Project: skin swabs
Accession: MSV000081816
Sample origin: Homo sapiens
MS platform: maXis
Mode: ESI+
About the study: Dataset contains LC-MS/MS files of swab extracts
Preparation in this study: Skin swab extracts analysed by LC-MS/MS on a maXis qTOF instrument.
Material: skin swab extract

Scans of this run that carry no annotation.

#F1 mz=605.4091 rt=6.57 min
603.3118|1.00; 603.4271|0.11; 265.1658|0.10; 177.1144|0.10;
483.3580|0.09; 602.4607|0.09; 602.3723|0.08; 484.3765|0.08;
285.2397|0.07; 419.2620|0.07; 321.2328|0.06; 485.3088|0.06;
175.0965|0.06; 583.5428|0.06; 603.3893|0.06; 131.0848|0.06;
361.1803|0.06; 205.1101|0.05; 325.2404|0.05; 391.1741|0.05;
527.1688|0.05; 164.9153|0.05

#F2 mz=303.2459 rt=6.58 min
211.2067|1.00; 285.2416|0.81; 123.1154|0.20; 286.2412|0.18;
212.2052|0.15; 229.2113|0.13; 95.0810|0.09; 301.2172|0.08;
99.1145|0.08; 211.2394|0.08; 270.2426|0.08; 109.1021|0.08;
256.2101|0.08; 287.2423|0.07; 257.2289|0.06; 268.1909|0.06;
173.1295|0.06; 211.1611|0.05; 229.2449|0.05; 284.1628|0.05;
255.2112|0.05; 241.2285|0.05

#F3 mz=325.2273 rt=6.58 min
214.1243|1.00; 227.1994|0.89; 253.1371|0.86; 185.0542|0.85;
323.2441|0.79; 267.2283|0.77; 263.1595|0.64; 156.0267|0.63;
285.2791|0.50; 158.8904|0.48; 177.1096|0.30

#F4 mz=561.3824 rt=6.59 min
558.3681|1.00; 479.4066|0.91; 133.0843|0.77; 291.1757|0.77;
559.0215|0.74; 559.2831|0.72; 394.2067|0.69; 558.8347|0.68;
121.0613|0.67; 559.2440|0.67; 89.0516|0.65; 514.1621|0.63;
278.1963|0.61; 393.2144|0.59; 482.1842|0.56; 559.4098|0.55;
480.3946|0.54; 256.2313|0.53; 465.8189|0.51; 498.4267|0.51;
256.1188|0.47; 558.4443|0.47

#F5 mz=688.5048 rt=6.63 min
671.5038|1.00; 133.0863|0.82; 611.4690|0.69; 177.1163|0.58;
341.2519|0.51; 686.5142|0.45; 606.8510|0.42; 170.9986|0.41;
209.1500|0.41; 327.1882|0.40; 227.2028|0.39; 672.5094|0.38;
686.5961|0.37; 385.1757|0.36; 623.3692|0.36; 99.1185|0.35;
120.0931|0.35; 349.2780|0.35; 667.4085|0.35; 167.1023|0.35;
245.0131|0.33; 310.1946|0.33

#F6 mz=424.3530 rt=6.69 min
407.3358|1.00; 408.3394|0.23; 239.1473|0.12; 133.0854|0.11;
177.1117|0.06; 409.3404|0.05; 363.3072|0.02; 195.1233|0.02

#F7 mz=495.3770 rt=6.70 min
301.2777|1.00; 451.3609|0.99; 177.1130|0.95; 327.1995|0.78;
380.1028|0.76; 145.0892|0.71; 124.0791|0.68; 281.0633|0.68;
89.0630|0.66; 191.1402|0.63; 446.3567|0.63; 169.2061|0.59;
291.2341|0.56; 407.3320|0.54; 133.0851|0.54; 451.1767|0.53;
456.1844|0.51; 162.0946|0.49; 131.0729|0.48; 396.1951|0.48;
189.0444|0.48; 328.2711|0.46

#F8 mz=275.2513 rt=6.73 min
107.0702|1.00; 89.0589|0.24; 113.1396|0.21; 165.1245|0.14;
257.2076|0.13; 218.1588|0.09; 141.1660|0.07; 259.0760|0.05

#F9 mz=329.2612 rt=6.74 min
237.2217|1.00; 219.2090|0.76; 121.0998|0.48; 311.2585|0.48;
312.2657|0.44; 255.2348|0.43; 97.1016|0.38; 329.2643|0.36;
238.2210|0.31; 111.1103|0.22; 163.1510|0.22; 196.8614|0.20;
96.0865|0.19; 219.2403|0.19; 157.1209|0.18; 165.1608|0.18;
177.1609|0.16; 281.1818|0.14; 327.3871|0.08; 131.9732|0.04

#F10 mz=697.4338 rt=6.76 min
694.4925|1.00; 695.4257|0.68; 228.1174|0.58; 170.0864|0.57;
147.0992|0.54; 549.3373|0.51; 243.2301|0.50; 391.1919|0.50;
419.2354|0.48; 331.2244|0.42; 558.2912|0.41; 583.2778|0.41;
597.3131|0.39; 507.6678|0.39; 324.7214|0.37; 305.2439|0.35;
177.1079|0.34; 261.2149|0.34; 575.4061|0.33; 679.8263|0.31;
200.0923|0.31; 399.2676|0.31

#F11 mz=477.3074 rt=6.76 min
475.3075|1.00; 177.1166|0.20; 359.2955|0.20; 360.2982|0.15;
384.2390|0.15; 287.1757|0.15; 215.1288|0.13; 221.1408|0.12;
397.1271|0.11; 400.3378|0.11; 233.2028|0.11; 134.0908|0.11;
475.2603|0.10; 91.0519|0.10; 270.0589|0.10; 175.0947|0.09;
244.8872|0.09; 245.0277|0.09; 424.3758|0.09; 218.0588|0.09;
357.3192|0.09; 472.8710|0.09

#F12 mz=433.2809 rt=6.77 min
431.3947|1.00; 311.2880|0.70; 312.2929|0.64; 89.0582|0.56;
340.2054|0.42; 213.1667|0.39; 243.1532|0.39; 177.1159|0.34;
283.2802|0.33; 133.0820|0.30; 181.1241|0.30; 195.1208|0.30;
430.7810|0.29; 148.0641|0.29; 109.1008|0.27; 282.2648|0.25;
373.2211|0.25; 362.2601|0.25; 430.3813|0.24; 228.1180|0.24;
430.3391|0.23; 329.2034|0.23
